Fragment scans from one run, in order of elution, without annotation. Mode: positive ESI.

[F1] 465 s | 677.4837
```
133.089 (I=16)
337.108 (I=42)
365.137 (I=65)
366.150 (I=18)
674.381 (I=16)
674.440 (I=19)
674.907 (I=16)
675.446 (I=30)
677.481 (I=999)
```

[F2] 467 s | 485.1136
```
133.089 (I=300)
403.269 (I=269)
482.318 (I=523)
482.369 (I=316)
483.312 (I=353)
485.112 (I=999)
```

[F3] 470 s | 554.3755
```
478.836 (I=39)
537.351 (I=75)
554.372 (I=999)
```

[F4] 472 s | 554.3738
```
155.014 (I=23)
263.241 (I=24)
335.181 (I=24)
537.354 (I=46)
552.384 (I=27)
554.374 (I=999)
```

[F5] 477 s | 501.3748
```
136.052 (I=58)
322.869 (I=59)
339.221 (I=46)
499.374 (I=72)
501.375 (I=999)
```

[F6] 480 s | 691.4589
```
333.241 (I=32)
337.108 (I=51)
338.103 (I=30)
365.138 (I=43)
634.459 (I=28)
687.943 (I=29)
689.494 (I=100)
691.462 (I=999)
```

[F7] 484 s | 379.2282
```
222.080 (I=36)
319.198 (I=139)
337.207 (I=999)
338.211 (I=239)
339.215 (I=47)
355.219 (I=249)
356.225 (I=66)
```

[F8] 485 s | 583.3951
```
337.202 (I=75)
558.016 (I=31)
581.299 (I=29)
581.393 (I=55)
581.438 (I=41)
583.397 (I=999)
```

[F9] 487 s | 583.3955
```
269.020 (I=16)
279.237 (I=16)
558.014 (I=23)
581.380 (I=42)
581.438 (I=29)
583.395 (I=999)
```

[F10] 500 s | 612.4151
```
551.353 (I=16)
609.412 (I=36)
610.352 (I=21)
612.416 (I=999)
```

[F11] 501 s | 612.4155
```
117.093 (I=20)
175.138 (I=12)
345.197 (I=17)
609.411 (I=30)
612.414 (I=999)
```

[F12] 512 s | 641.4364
```
341.147 (I=29)
353.153 (I=32)
639.405 (I=29)
641.438 (I=999)
```

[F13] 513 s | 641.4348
```
639.405 (I=22)
639.456 (I=29)
641.436 (I=999)
```

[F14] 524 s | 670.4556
```
337.102 (I=45)
667.424 (I=32)
670.457 (I=999)
```

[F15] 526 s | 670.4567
```
175.134 (I=12)
447.295 (I=14)
667.428 (I=12)
670.457 (I=999)
```

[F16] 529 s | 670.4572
```
117.093 (I=13)
175.136 (I=12)
255.162 (I=9)
337.110 (I=7)
389.251 (I=11)
447.294 (I=15)
667.433 (I=11)
670.459 (I=999)
```

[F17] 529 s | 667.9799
```
117.092 (I=814)
447.290 (I=999)
563.386 (I=759)
```

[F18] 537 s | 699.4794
```
158.964 (I=16)
226.953 (I=42)
288.924 (I=21)
337.108 (I=20)
362.925 (I=16)
643.995 (I=17)
651.220 (I=21)
699.480 (I=999)
```

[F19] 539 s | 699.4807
```
117.093 (I=18)
175.135 (I=11)
226.954 (I=24)
337.102 (I=12)
447.293 (I=8)
538.775 (I=9)
644.018 (I=9)
699.478 (I=999)
```

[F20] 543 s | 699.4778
```
117.092 (I=7)
175.135 (I=14)
226.954 (I=11)
333.114 (I=7)
337.103 (I=13)
389.256 (I=10)
447.301 (I=11)
505.333 (I=9)
563.377 (I=7)
621.420 (I=9)
644.009 (I=7)
655.249 (I=9)
679.462 (I=10)
699.478 (I=999)
```

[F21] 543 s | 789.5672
```
337.098 (I=14)
358.288 (I=13)
397.272 (I=23)
415.285 (I=26)
786.512 (I=13)
787.548 (I=15)
789.562 (I=999)
```

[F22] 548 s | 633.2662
```
90.978 (I=57)
158.962 (I=63)
226.953 (I=269)
333.120 (I=999)
334.123 (I=152)
337.100 (I=59)
345.119 (I=431)
631.447 (I=48)
```

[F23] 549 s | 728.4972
```
117.091 (I=19)
724.983 (I=29)
728.500 (I=999)
```

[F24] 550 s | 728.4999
```
117.095 (I=10)
320.869 (I=8)
447.298 (I=14)
460.807 (I=13)
505.339 (I=11)
563.370 (I=9)
724.963 (I=9)
728.499 (I=999)
```

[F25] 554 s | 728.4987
```
186.128 (I=8)
337.106 (I=35)
338.109 (I=5)
389.247 (I=6)
414.309 (I=5)
447.295 (I=10)
448.300 (I=6)
505.333 (I=9)
563.379 (I=12)
661.444 (I=7)
679.455 (I=6)
728.499 (I=999)
```

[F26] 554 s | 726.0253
```
117.092 (I=343)
157.104 (I=188)
186.126 (I=343)
233.172 (I=275)
313.200 (I=215)
320.862 (I=203)
331.212 (I=319)
337.106 (I=999)
338.109 (I=217)
447.294 (I=362)
505.341 (I=367)
621.422 (I=227)
679.461 (I=275)
724.469 (I=531)
```

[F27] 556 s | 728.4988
```
117.092 (I=6)
157.102 (I=5)
158.965 (I=8)
320.860 (I=5)
337.104 (I=53)
388.850 (I=6)
389.256 (I=9)
414.298 (I=7)
447.297 (I=5)
505.342 (I=8)
563.375 (I=8)
725.450 (I=5)
726.801 (I=8)
728.499 (I=999)
```

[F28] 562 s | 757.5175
```
158.963 (I=9)
186.125 (I=12)
226.955 (I=11)
447.293 (I=16)
505.341 (I=8)
757.521 (I=999)
```

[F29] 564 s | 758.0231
```
216.923 (I=7)
233.173 (I=7)
389.253 (I=8)
447.292 (I=7)
505.341 (I=10)
563.375 (I=9)
621.420 (I=12)
756.501 (I=12)
758.023 (I=999)
```

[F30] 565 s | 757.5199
```
117.093 (I=7)
157.106 (I=6)
175.134 (I=7)
216.923 (I=6)
244.166 (I=5)
389.246 (I=6)
447.295 (I=8)
505.337 (I=7)
563.382 (I=7)
621.415 (I=8)
679.464 (I=9)
757.520 (I=999)
```

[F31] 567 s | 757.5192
```
117.092 (I=6)
175.134 (I=6)
216.924 (I=8)
226.954 (I=8)
331.212 (I=5)
389.254 (I=10)
447.291 (I=10)
505.335 (I=12)
563.379 (I=6)
621.415 (I=7)
679.457 (I=8)
757.520 (I=999)
```

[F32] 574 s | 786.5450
```
186.124 (I=9)
216.926 (I=8)
226.951 (I=15)
330.884 (I=9)
398.867 (I=10)
416.886 (I=15)
420.848 (I=10)
447.293 (I=14)
466.861 (I=11)
534.842 (I=12)
556.836 (I=9)
679.458 (I=10)
717.508 (I=12)
786.540 (I=999)
```

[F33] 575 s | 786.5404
```
117.092 (I=14)
175.132 (I=6)
186.124 (I=7)
365.135 (I=6)
389.251 (I=7)
398.880 (I=6)
447.295 (I=12)
466.861 (I=7)
505.328 (I=8)
563.373 (I=9)
622.422 (I=7)
679.457 (I=7)
717.506 (I=8)
786.542 (I=999)
```

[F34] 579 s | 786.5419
```
117.092 (I=7)
226.952 (I=5)
389.248 (I=8)
447.294 (I=10)
505.333 (I=7)
679.453 (I=6)
786.541 (I=999)
```

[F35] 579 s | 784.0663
```
117.093 (I=779)
175.133 (I=874)
186.126 (I=674)
233.176 (I=720)
389.250 (I=558)
447.293 (I=824)
466.860 (I=516)
505.335 (I=999)
563.384 (I=737)
679.454 (I=858)
780.833 (I=533)
781.184 (I=679)
781.863 (I=524)
782.555 (I=529)
```

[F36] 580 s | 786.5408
```
117.091 (I=9)
226.954 (I=6)
389.251 (I=7)
447.292 (I=12)
505.332 (I=7)
563.381 (I=6)
621.420 (I=5)
786.541 (I=999)
```

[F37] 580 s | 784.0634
```
157.105 (I=458)
226.953 (I=721)
330.886 (I=494)
398.878 (I=650)
447.297 (I=874)
505.330 (I=681)
540.794 (I=635)
563.375 (I=540)
580.788 (I=470)
608.788 (I=517)
621.416 (I=842)
737.507 (I=772)
780.840 (I=685)
781.184 (I=999)
```

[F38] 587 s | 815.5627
```
117.092 (I=9)
175.134 (I=6)
186.128 (I=7)
216.921 (I=9)
226.949 (I=6)
337.108 (I=38)
389.251 (I=7)
447.292 (I=8)
505.339 (I=14)
563.380 (I=8)
621.422 (I=5)
679.470 (I=5)
815.562 (I=999)
```

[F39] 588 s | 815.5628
```
117.093 (I=8)
175.135 (I=5)
226.953 (I=6)
337.106 (I=25)
447.290 (I=8)
505.334 (I=7)
563.376 (I=6)
621.420 (I=9)
815.563 (I=999)
```

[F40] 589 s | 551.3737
```
216.923 (I=55)
240.920 (I=65)
300.871 (I=54)
551.372 (I=999)
```

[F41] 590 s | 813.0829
```
99.081 (I=350)
157.120 (I=335)
215.145 (I=352)
226.954 (I=531)
337.105 (I=999)
357.283 (I=516)
389.247 (I=658)
447.294 (I=629)
505.335 (I=614)
563.378 (I=506)
621.413 (I=593)
679.463 (I=358)
737.506 (I=475)
738.511 (I=393)
```

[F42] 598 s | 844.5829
```
158.966 (I=16)
175.132 (I=13)
226.954 (I=24)
389.251 (I=13)
480.826 (I=10)
505.334 (I=10)
524.829 (I=9)
548.819 (I=9)
563.374 (I=12)
621.424 (I=12)
737.501 (I=9)
815.573 (I=15)
816.059 (I=18)
844.584 (I=999)
```

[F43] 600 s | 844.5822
```
117.093 (I=7)
175.130 (I=6)
186.126 (I=9)
226.952 (I=12)
389.251 (I=5)
447.295 (I=9)
498.839 (I=5)
505.336 (I=8)
548.796 (I=6)
564.378 (I=6)
621.420 (I=11)
679.467 (I=9)
738.506 (I=5)
844.583 (I=999)
```

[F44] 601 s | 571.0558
```
90.976 (I=29)
158.967 (I=58)
184.892 (I=24)
216.918 (I=16)
226.954 (I=44)
227.955 (I=18)
300.882 (I=25)
322.865 (I=35)
330.887 (I=25)
390.856 (I=16)
392.858 (I=16)
563.376 (I=17)
569.336 (I=15)
571.054 (I=999)
```

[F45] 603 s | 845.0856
```
447.291 (I=9)
505.336 (I=10)
563.378 (I=10)
621.418 (I=6)
679.457 (I=7)
737.500 (I=8)
843.576 (I=40)
845.085 (I=999)
```

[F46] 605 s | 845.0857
```
175.134 (I=8)
389.252 (I=7)
447.295 (I=8)
563.378 (I=7)
621.416 (I=7)
679.456 (I=8)
843.575 (I=29)
845.086 (I=999)
```

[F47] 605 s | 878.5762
```
90.978 (I=34)
158.966 (I=36)
226.954 (I=102)
362.927 (I=26)
843.582 (I=47)
844.070 (I=45)
844.389 (I=23)
844.583 (I=999)
845.083 (I=950)
845.587 (I=582)
846.087 (I=199)
846.596 (I=85)
847.085 (I=25)
```

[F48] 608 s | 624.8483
```
90.978 (I=26)
158.965 (I=39)
216.924 (I=55)
218.923 (I=20)
226.953 (I=109)
413.980 (I=21)
477.990 (I=35)
540.007 (I=96)
558.018 (I=37)
622.030 (I=999)
623.032 (I=166)
```

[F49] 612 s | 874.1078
```
117.091 (I=12)
157.123 (I=11)
158.967 (I=10)
216.925 (I=12)
226.952 (I=29)
265.964 (I=18)
362.932 (I=13)
389.252 (I=10)
430.907 (I=11)
488.806 (I=9)
737.499 (I=12)
844.578 (I=10)
872.595 (I=30)
874.107 (I=999)
```

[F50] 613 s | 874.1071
```
90.980 (I=7)
117.092 (I=9)
226.954 (I=27)
362.930 (I=6)
447.290 (I=7)
505.338 (I=6)
563.383 (I=6)
621.413 (I=8)
679.467 (I=13)
872.108 (I=8)
872.597 (I=33)
874.107 (I=999)
```

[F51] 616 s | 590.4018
```
90.979 (I=8)
142.938 (I=6)
158.967 (I=11)
216.924 (I=10)
226.955 (I=9)
252.876 (I=8)
438.790 (I=6)
447.291 (I=8)
505.339 (I=8)
563.379 (I=6)
587.552 (I=29)
588.550 (I=14)
590.403 (I=999)
```

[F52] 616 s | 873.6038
```
117.091 (I=8)
157.103 (I=7)
226.956 (I=8)
389.251 (I=8)
447.293 (I=8)
505.343 (I=6)
563.374 (I=7)
621.426 (I=6)
679.457 (I=6)
737.508 (I=7)
795.528 (I=5)
853.585 (I=6)
873.605 (I=999)
```

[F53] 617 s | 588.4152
```
90.976 (I=485)
117.091 (I=337)
120.989 (I=378)
158.965 (I=707)
216.926 (I=682)
218.919 (I=563)
226.951 (I=999)
389.245 (I=399)
390.853 (I=428)
409.267 (I=312)
409.769 (I=325)
447.293 (I=625)
505.336 (I=646)
563.374 (I=403)
```

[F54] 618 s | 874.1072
```
226.952 (I=9)
389.254 (I=6)
447.292 (I=6)
505.334 (I=7)
563.376 (I=7)
621.418 (I=8)
679.455 (I=9)
737.503 (I=6)
795.548 (I=6)
872.595 (I=18)
874.106 (I=999)
```

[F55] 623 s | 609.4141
```
90.977 (I=58)
129.988 (I=81)
158.964 (I=95)
200.954 (I=50)
216.925 (I=66)
218.923 (I=57)
226.953 (I=100)
265.961 (I=129)
452.790 (I=36)
590.066 (I=63)
609.413 (I=999)
```

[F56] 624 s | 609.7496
```
129.988 (I=19)
158.965 (I=23)
164.926 (I=10)
216.924 (I=27)
226.951 (I=24)
362.869 (I=10)
389.247 (I=14)
447.307 (I=14)
609.749 (I=999)
```

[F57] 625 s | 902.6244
```
117.093 (I=21)
158.962 (I=25)
175.135 (I=19)
216.925 (I=15)
226.953 (I=83)
362.927 (I=35)
422.894 (I=11)
430.915 (I=27)
447.294 (I=12)
498.904 (I=14)
566.876 (I=12)
621.411 (I=10)
874.106 (I=12)
902.624 (I=999)
```

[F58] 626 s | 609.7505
```
117.093 (I=8)
158.968 (I=10)
200.954 (I=12)
216.924 (I=13)
226.951 (I=10)
438.291 (I=7)
447.289 (I=10)
496.331 (I=8)
505.333 (I=7)
590.064 (I=6)
609.749 (I=999)
```

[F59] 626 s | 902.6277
```
186.127 (I=12)
215.142 (I=7)
226.953 (I=61)
233.181 (I=11)
265.972 (I=9)
362.928 (I=21)
430.913 (I=26)
505.339 (I=13)
563.384 (I=8)
679.454 (I=11)
795.557 (I=9)
873.598 (I=10)
874.109 (I=10)
902.627 (I=999)
```

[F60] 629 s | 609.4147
```
129.989 (I=9)
158.965 (I=6)
226.951 (I=10)
265.967 (I=7)
389.256 (I=6)
447.298 (I=5)
505.334 (I=6)
609.414 (I=999)
```

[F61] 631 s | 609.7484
```
226.954 (I=6)
389.249 (I=7)
438.290 (I=7)
447.292 (I=7)
609.748 (I=999)
```

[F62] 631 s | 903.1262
```
158.965 (I=7)
175.136 (I=7)
186.126 (I=6)
226.953 (I=23)
362.928 (I=9)
389.260 (I=7)
430.916 (I=9)
447.294 (I=6)
505.333 (I=7)
563.376 (I=9)
679.456 (I=8)
737.503 (I=6)
901.613 (I=10)
903.126 (I=999)
```

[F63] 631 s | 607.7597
```
90.977 (I=325)
129.988 (I=692)
158.966 (I=790)
175.134 (I=238)
200.957 (I=233)
216.925 (I=297)
226.953 (I=764)
265.963 (I=999)
380.247 (I=267)
409.259 (I=223)
438.295 (I=280)
447.291 (I=277)
563.373 (I=462)
604.547 (I=253)
```

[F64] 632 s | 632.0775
```
90.978 (I=124)
158.965 (I=431)
216.923 (I=49)
226.953 (I=999)
362.929 (I=52)
609.412 (I=482)
609.747 (I=576)
610.084 (I=261)
610.415 (I=128)
610.749 (I=70)
628.762 (I=62)
629.090 (I=47)
629.424 (I=35)
629.515 (I=38)
```

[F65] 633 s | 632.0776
```
90.978 (I=122)
158.966 (I=294)
216.924 (I=39)
226.953 (I=999)
362.928 (I=52)
609.414 (I=458)
609.747 (I=489)
610.082 (I=297)
610.412 (I=109)
610.747 (I=42)
628.767 (I=110)
629.096 (I=142)
629.428 (I=48)
629.774 (I=52)
```

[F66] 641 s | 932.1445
```
90.977 (I=18)
158.960 (I=13)
216.924 (I=28)
226.952 (I=63)
265.966 (I=8)
352.900 (I=18)
362.929 (I=11)
420.887 (I=14)
430.911 (I=15)
621.429 (I=10)
737.499 (I=10)
902.619 (I=8)
930.641 (I=25)
932.148 (I=999)
```

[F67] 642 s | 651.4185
```
90.978 (I=88)
158.966 (I=200)
174.939 (I=45)
226.954 (I=341)
243.943 (I=174)
265.967 (I=73)
337.106 (I=549)
338.108 (I=117)
628.420 (I=47)
628.764 (I=831)
629.098 (I=999)
629.433 (I=464)
629.768 (I=218)
648.435 (I=54)
```

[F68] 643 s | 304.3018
```
80.051 (I=135)
304.302 (I=999)
```

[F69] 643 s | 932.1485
```
90.978 (I=9)
117.090 (I=9)
158.964 (I=8)
216.925 (I=9)
226.954 (I=38)
352.902 (I=8)
362.930 (I=10)
447.290 (I=7)
563.376 (I=8)
680.476 (I=7)
737.502 (I=11)
795.547 (I=8)
930.640 (I=23)
932.149 (I=999)
```

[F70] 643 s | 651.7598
```
107.967 (I=30)
158.966 (I=111)
216.924 (I=36)
226.953 (I=272)
240.914 (I=41)
243.943 (I=58)
337.105 (I=414)
338.108 (I=86)
628.763 (I=805)
629.096 (I=999)
629.305 (I=31)
629.431 (I=496)
629.769 (I=230)
630.099 (I=66)
```

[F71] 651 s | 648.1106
```
90.976 (I=34)
158.966 (I=86)
226.951 (I=126)
243.944 (I=38)
308.905 (I=29)
311.011 (I=20)
337.109 (I=172)
338.113 (I=29)
628.762 (I=238)
629.093 (I=245)
629.432 (I=176)
629.765 (I=61)
645.013 (I=22)
648.109 (I=999)
```

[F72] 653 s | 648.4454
```
129.988 (I=15)
158.969 (I=32)
216.926 (I=12)
226.953 (I=89)
242.934 (I=12)
243.947 (I=18)
265.962 (I=15)
337.107 (I=146)
338.113 (I=24)
628.762 (I=86)
629.097 (I=114)
629.432 (I=65)
629.773 (I=23)
648.445 (I=999)
```

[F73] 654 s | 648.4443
```
129.988 (I=10)
158.967 (I=21)
226.952 (I=44)
242.927 (I=8)
243.942 (I=15)
265.967 (I=8)
337.107 (I=45)
338.110 (I=13)
380.254 (I=7)
447.298 (I=7)
628.759 (I=15)
629.083 (I=18)
629.437 (I=20)
648.445 (I=999)
```

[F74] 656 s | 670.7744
```
129.989 (I=73)
158.967 (I=168)
197.976 (I=75)
216.924 (I=48)
226.953 (I=372)
265.965 (I=251)
401.939 (I=65)
648.112 (I=688)
648.445 (I=999)
648.777 (I=568)
649.119 (I=190)
649.439 (I=50)
667.700 (I=67)
667.946 (I=101)
```

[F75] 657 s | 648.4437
```
90.979 (I=5)
158.965 (I=8)
226.952 (I=15)
243.944 (I=6)
265.963 (I=6)
337.105 (I=25)
438.288 (I=7)
447.292 (I=7)
648.444 (I=999)
```

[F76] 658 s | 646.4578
```
90.977 (I=740)
158.966 (I=468)
216.927 (I=357)
218.923 (I=391)
226.952 (I=999)
265.962 (I=491)
337.107 (I=835)
389.247 (I=418)
409.267 (I=412)
438.288 (I=468)
447.292 (I=484)
467.310 (I=489)
563.378 (I=410)
621.420 (I=529)
```

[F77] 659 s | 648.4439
```
90.977 (I=6)
158.965 (I=7)
226.952 (I=9)
337.106 (I=17)
447.293 (I=8)
648.444 (I=999)
```

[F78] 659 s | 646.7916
```
129.987 (I=476)
158.966 (I=279)
218.921 (I=302)
226.954 (I=999)
337.105 (I=833)
351.225 (I=302)
389.250 (I=391)
438.281 (I=321)
447.292 (I=321)
467.313 (I=406)
505.333 (I=521)
563.369 (I=283)
621.423 (I=347)
622.421 (I=291)
```

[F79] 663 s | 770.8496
```
90.977 (I=90)
158.966 (I=218)
226.953 (I=999)
227.958 (I=47)
265.966 (I=53)
294.940 (I=80)
362.927 (I=313)
430.917 (I=123)
498.900 (I=21)
737.492 (I=23)
```

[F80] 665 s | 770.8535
```
90.978 (I=43)
158.966 (I=162)
216.922 (I=22)
226.953 (I=999)
227.957 (I=33)
243.943 (I=24)
265.964 (I=42)
294.942 (I=91)
362.928 (I=238)
430.915 (I=125)
```

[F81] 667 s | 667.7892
```
90.978 (I=69)
120.988 (I=44)
129.988 (I=53)
158.965 (I=201)
226.953 (I=384)
256.962 (I=47)
265.964 (I=48)
311.295 (I=28)
648.108 (I=597)
648.443 (I=576)
648.779 (I=260)
649.110 (I=139)
649.444 (I=43)
667.791 (I=999)
```

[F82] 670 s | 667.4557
```
90.978 (I=19)
129.990 (I=15)
158.965 (I=36)
216.923 (I=10)
226.953 (I=107)
255.931 (I=11)
256.965 (I=17)
265.960 (I=16)
311.305 (I=10)
648.106 (I=43)
648.445 (I=44)
648.782 (I=19)
649.108 (I=12)
667.457 (I=999)
```

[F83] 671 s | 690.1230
```
90.977 (I=110)
158.965 (I=382)
216.924 (I=704)
226.954 (I=875)
265.965 (I=205)
352.895 (I=192)
362.927 (I=96)
666.780 (I=108)
667.123 (I=128)
667.459 (I=987)
667.792 (I=999)
668.128 (I=591)
668.465 (I=354)
668.793 (I=101)
```

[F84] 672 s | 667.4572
```
90.977 (I=10)
120.987 (I=9)
158.965 (I=28)
197.979 (I=7)
216.923 (I=10)
226.954 (I=69)
256.964 (I=15)
265.964 (I=8)
438.292 (I=6)
447.290 (I=7)
648.113 (I=19)
648.441 (I=15)
648.776 (I=6)
667.457 (I=999)
```

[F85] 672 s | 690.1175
```
90.978 (I=82)
129.988 (I=51)
158.965 (I=200)
216.924 (I=402)
226.952 (I=555)
265.963 (I=58)
352.902 (I=147)
362.924 (I=62)
667.115 (I=65)
667.455 (I=976)
667.790 (I=999)
668.125 (I=812)
668.464 (I=277)
668.801 (I=106)
```

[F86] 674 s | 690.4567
```
90.977 (I=73)
158.966 (I=147)
216.924 (I=334)
218.919 (I=60)
226.952 (I=471)
265.964 (I=87)
294.939 (I=47)
352.901 (I=117)
667.457 (I=990)
667.792 (I=999)
668.026 (I=43)
668.125 (I=569)
668.458 (I=365)
668.794 (I=134)
```

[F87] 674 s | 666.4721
```
90.977 (I=190)
120.989 (I=227)
129.990 (I=156)
158.964 (I=392)
216.923 (I=176)
226.953 (I=999)
256.963 (I=113)
265.966 (I=164)
389.250 (I=140)
496.333 (I=109)
554.368 (I=108)
621.422 (I=131)
648.117 (I=107)
663.461 (I=156)
```

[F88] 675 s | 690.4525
```
90.976 (I=47)
129.988 (I=38)
158.965 (I=87)
216.924 (I=192)
218.921 (I=48)
226.952 (I=325)
265.964 (I=64)
352.897 (I=85)
667.456 (I=897)
667.728 (I=70)
667.792 (I=999)
668.124 (I=669)
668.458 (I=296)
668.794 (I=137)
```

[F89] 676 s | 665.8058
```
90.977 (I=161)
129.988 (I=131)
158.965 (I=490)
186.125 (I=119)
216.924 (I=240)
226.953 (I=999)
256.962 (I=205)
265.967 (I=281)
389.255 (I=152)
438.292 (I=117)
447.294 (I=177)
467.302 (I=123)
505.333 (I=126)
663.443 (I=134)
```

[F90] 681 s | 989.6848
```
90.978 (I=23)
158.966 (I=70)
226.954 (I=243)
243.947 (I=39)
265.964 (I=79)
294.944 (I=21)
362.924 (I=72)
430.916 (I=46)
447.902 (I=28)
515.902 (I=34)
583.882 (I=38)
692.805 (I=26)
989.687 (I=999)
```

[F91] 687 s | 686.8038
```
90.975 (I=16)
129.989 (I=18)
158.965 (I=56)
226.952 (I=67)
265.963 (I=27)
667.376 (I=22)
667.458 (I=369)
667.704 (I=20)
667.792 (I=302)
668.125 (I=193)
668.459 (I=81)
671.698 (I=20)
685.191 (I=14)
686.803 (I=999)
```

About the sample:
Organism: Homo sapiens
MS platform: impact
Run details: method: C18 RP-UHPLC, positive mode, Bruker Maxis Impact; material: Stool
Study: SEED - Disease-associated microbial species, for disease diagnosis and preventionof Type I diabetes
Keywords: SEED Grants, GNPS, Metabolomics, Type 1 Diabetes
